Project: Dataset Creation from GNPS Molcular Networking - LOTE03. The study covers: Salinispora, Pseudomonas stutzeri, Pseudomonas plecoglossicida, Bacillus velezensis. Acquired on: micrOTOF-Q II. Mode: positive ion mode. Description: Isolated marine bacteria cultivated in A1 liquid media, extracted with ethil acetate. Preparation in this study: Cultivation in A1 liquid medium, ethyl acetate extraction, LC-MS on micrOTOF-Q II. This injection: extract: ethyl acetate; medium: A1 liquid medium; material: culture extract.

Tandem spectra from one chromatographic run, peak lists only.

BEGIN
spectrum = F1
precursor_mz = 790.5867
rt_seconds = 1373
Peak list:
101.060=56 289.232=67 291.211=131 339.284=79
349.261=192 350.261=70 407.277=129 435.333=85
459.269=55 465.342=98 479.214=69 501.229=64
504.303=66 603.538=999 603.779=73 604.541=349
605.558=141 773.559=170 774.555=101 775.322=83
775.570=93 790.597=766
END

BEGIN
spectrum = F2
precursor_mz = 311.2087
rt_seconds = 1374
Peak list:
91.047=116 98.974=243 105.067=102 107.057=131
109.100=73 119.079=66 255.090=67 259.208=55
268.104=116 277.208=124 280.180=60 281.105=93
282.115=133 283.126=206 284.107=60 285.134=73
295.215=58 296.186=64 296.332=103 309.142=60
309.233=88 311.210=999
END

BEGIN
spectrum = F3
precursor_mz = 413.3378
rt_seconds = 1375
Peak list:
94.059=35 95.084=50 108.043=28 109.101=35
112.071=999 113.078=80 284.151=83 299.252=26
310.196=24 311.183=40 325.212=29 336.279=35
353.304=24 354.301=136 355.322=53 371.317=116
372.329=35 393.305=29 395.330=350 396.330=195
398.249=53 413.332=689
END

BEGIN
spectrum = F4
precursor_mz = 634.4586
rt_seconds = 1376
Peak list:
105.069=506 121.051=216 133.081=255 265.152=280
289.221=329 291.224=313 295.137=258 297.160=574
311.203=206 335.254=322 351.202=255 352.262=255
356.292=329 374.316=219 423.283=293 485.352=393
599.431=506 602.479=245 617.413=999 618.410=271
631.412=242 632.470=300
END

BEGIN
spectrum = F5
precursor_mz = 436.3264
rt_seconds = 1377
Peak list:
95.079=36 109.094=76 111.044=37 260.233=38
263.110=38 280.160=45 285.233=120 302.216=40
303.110=36 316.171=39 322.226=49 332.166=42
341.245=45 348.126=51 371.240=56 384.289=42
401.192=40 401.309=44 417.326=44 418.211=41
434.341=63 436.320=999
END

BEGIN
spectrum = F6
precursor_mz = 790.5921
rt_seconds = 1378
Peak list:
109.105=41 117.078=26 291.215=109 349.257=91
407.286=94 408.293=97 435.314=44 436.336=27
465.343=126 502.266=28 503.419=30 582.442=33
596.284=27 599.453=31 603.536=408 604.545=140
605.554=106 773.560=202 773.784=32 774.572=85
775.556=46 790.588=999
END

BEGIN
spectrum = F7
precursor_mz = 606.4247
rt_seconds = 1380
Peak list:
105.066=278 126.088=243 218.201=201 269.106=194
289.232=444 291.243=451 292.218=212 300.271=236
311.223=298 315.201=343 317.157=257 318.242=378
319.237=357 426.353=999 463.251=281 491.274=208
552.449=222 588.398=430 589.385=968 591.372=222
604.319=246 606.425=753
END

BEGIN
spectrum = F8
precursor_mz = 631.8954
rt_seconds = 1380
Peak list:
105.063=779 283.188=209 289.221=645 291.254=300
311.228=206 327.135=243 345.197=395 347.179=219
379.264=300 416.255=277 423.316=354 454.364=999
455.342=338 467.320=358 485.350=334 495.225=267
497.312=253 525.141=203 615.283=257 617.422=624
618.433=203 629.465=510
END

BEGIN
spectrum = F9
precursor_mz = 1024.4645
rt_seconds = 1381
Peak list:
155.076=58 281.104=46 291.252=31 359.070=31
367.149=58 387.168=92 431.178=54 441.393=34
453.156=81 473.206=69 499.240=38 513.221=44
517.213=38 539.217=81 559.245=88 625.271=67
645.266=56 685.246=65 711.284=49 818.353=34
883.396=35 1024.457=999
END

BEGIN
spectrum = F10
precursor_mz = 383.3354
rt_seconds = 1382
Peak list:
98.055=247 98.990=168 107.083=153 117.044=150
198.120=165 260.992=168 267.074=251 268.091=408
269.107=819 271.195=187 289.225=999 295.254=168
303.260=299 304.118=168 313.101=161 318.194=157
319.955=150 324.330=359 338.310=236 365.093=243
365.313=352 381.253=243
END

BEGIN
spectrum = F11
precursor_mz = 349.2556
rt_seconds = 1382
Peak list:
91.047=223 102.119=214 105.047=381 110.071=214
117.029=191 273.233=999 275.235=186 277.137=204
279.136=270 288.104=232 289.218=228 291.242=859
292.246=270 293.108=214 295.140=641 303.241=683
304.013=316 311.222=525 326.023=218 331.241=586
332.245=358 347.243=232
END

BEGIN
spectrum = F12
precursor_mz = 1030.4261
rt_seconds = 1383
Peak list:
281.098=206 285.243=93 367.137=434 427.141=171
453.174=337 454.181=175 513.189=147 539.207=232
540.204=93 599.235=82 600.229=128 619.372=93
625.257=241 656.401=130 686.272=99 711.261=116
712.272=86 739.345=109 747.387=97 772.307=115
883.404=86 1030.423=999
END

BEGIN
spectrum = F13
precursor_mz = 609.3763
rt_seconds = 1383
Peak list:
95.078=124 105.068=999 106.066=112 121.052=149
289.226=471 291.254=184 292.241=109 318.218=126
319.238=220 322.120=107 334.141=150 339.278=142
360.263=106 377.273=106 428.172=109 453.329=103
464.262=152 475.244=109 591.417=121 592.355=129
606.400=189 607.345=174
END

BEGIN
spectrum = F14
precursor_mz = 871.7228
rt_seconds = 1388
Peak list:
291.245=999 292.249=659 293.252=131 294.254=11
581.481=294 582.486=582 583.488=270 584.493=33
END

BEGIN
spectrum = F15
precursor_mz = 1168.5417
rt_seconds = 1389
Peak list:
155.071=360 156.074=33 169.089=23 173.084=20
241.110=17 259.113=22 291.243=113 292.250=63
293.248=17 327.143=58 341.157=16 345.156=65
359.170=15 431.191=32 445.200=14 517.226=13
581.475=46 582.484=84 583.483=60 603.260=15
1151.501=29 1168.541=999
END

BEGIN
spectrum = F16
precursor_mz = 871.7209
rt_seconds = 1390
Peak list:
291.245=999 292.248=653 293.250=130 581.481=323
582.485=619 583.488=266 584.492=30
END

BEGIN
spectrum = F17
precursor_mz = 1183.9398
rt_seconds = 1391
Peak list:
313.227=999 314.230=205 315.231=24 354.255=126
355.258=27 603.463=923 604.467=400 605.470=78
606.469=12 893.701=208 894.705=112 895.707=32
1183.939=11
END

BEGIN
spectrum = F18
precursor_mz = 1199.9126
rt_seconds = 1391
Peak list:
329.201=999 330.204=194 331.200=84 332.202=13
619.437=817 620.439=294 621.437=107 622.438=27
909.674=49 910.669=20
END

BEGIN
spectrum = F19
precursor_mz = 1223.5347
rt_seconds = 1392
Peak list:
155.072=270 327.140=293 345.159=999 351.183=332
431.197=621 517.228=811 603.267=731 604.263=388
621.282=420 639.405=233 657.428=377 689.306=695
690.316=354 707.300=315 775.339=553 776.349=328
793.355=323 861.381=426 929.643=433 930.645=303
931.625=397 1223.544=269
END

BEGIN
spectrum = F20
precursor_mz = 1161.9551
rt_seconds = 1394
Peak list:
291.245=975 292.248=198 293.251=23 581.481=999
582.485=399 583.490=70 871.719=49 872.722=29
END

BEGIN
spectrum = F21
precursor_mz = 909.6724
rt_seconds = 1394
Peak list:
262.268=128 291.234=352 292.246=147 316.211=128
329.198=999 330.201=267 330.305=135 331.192=685
373.151=132 410.190=151 484.232=139 485.174=139
518.211=128 590.376=135 604.377=151 606.285=147
612.418=151 619.412=128 621.381=403 622.220=155
622.443=194 623.263=186
END

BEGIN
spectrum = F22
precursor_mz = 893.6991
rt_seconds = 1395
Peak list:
95.086=54 261.127=48 270.141=67 291.247=59
298.208=48 302.135=68 313.224=999 314.234=603
315.229=85 315.381=48 316.227=70 354.248=400
355.249=107 356.266=193 371.099=44 489.530=55
603.477=311 604.248=55 604.465=833 605.475=513
606.435=79 716.339=51
END

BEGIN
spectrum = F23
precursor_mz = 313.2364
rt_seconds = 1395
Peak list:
267.083=451 279.228=467 296.076=209 296.213=371
310.673=306 311.199=999
END

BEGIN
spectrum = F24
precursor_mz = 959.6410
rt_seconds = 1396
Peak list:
112.126=17 291.106=14 291.243=999 291.696=15
291.961=14 292.246=565 293.247=28 327.294=46
328.294=33 345.303=135 346.300=113 347.310=32
420.158=14 454.284=31 508.370=20 581.485=37
652.404=14 670.402=33 671.412=41 672.354=28
673.419=20 825.461=14
END

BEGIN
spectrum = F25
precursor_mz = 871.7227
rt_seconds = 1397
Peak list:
291.093=11 291.245=999 292.248=656 293.250=130
581.481=313 582.485=596 583.489=260 584.493=31
END

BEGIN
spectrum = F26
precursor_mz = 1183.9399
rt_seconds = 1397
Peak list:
313.227=999 314.231=203 315.231=21 354.253=137
355.256=32 603.463=984 604.467=402 605.469=85
893.700=214 894.703=114 895.703=31
END

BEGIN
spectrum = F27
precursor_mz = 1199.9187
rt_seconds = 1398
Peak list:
291.246=16 329.201=999 330.203=183 331.201=93
332.205=11 619.437=705 620.441=238 621.440=97
622.445=21 637.445=14 909.673=47 910.672=23
END

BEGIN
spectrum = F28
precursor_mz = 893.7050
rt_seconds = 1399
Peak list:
106.081=38 285.249=35 291.244=239 292.241=37
313.223=999 314.224=769 315.213=57 315.343=32
316.279=163 331.226=30 354.249=312 355.261=213
356.274=84 407.239=30 518.578=35 581.497=88
582.500=55 603.465=376 604.468=732 605.464=430
606.232=32 606.436=129
END

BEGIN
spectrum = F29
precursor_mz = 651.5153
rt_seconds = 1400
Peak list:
273.237=100 291.253=60 292.235=19 307.211=22
316.298=11 343.273=520 344.274=77 345.256=11
359.268=14 360.993=11 361.286=999 362.289=210
363.168=20 363.286=28 364.234=11 371.223=11
445.252=11 468.364=19 631.424=14 633.426=72
634.407=30 635.390=17
END

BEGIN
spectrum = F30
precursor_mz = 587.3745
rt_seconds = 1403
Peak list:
103.054=48 105.067=999 291.243=842 292.255=203
293.243=128 294.245=50 295.121=46 296.253=74
297.151=78 298.353=112 311.175=44 327.183=48
333.236=44 361.293=48 373.203=65 379.296=49
459.328=159 550.294=44 571.380=129 572.326=46
573.364=44 585.381=50
END
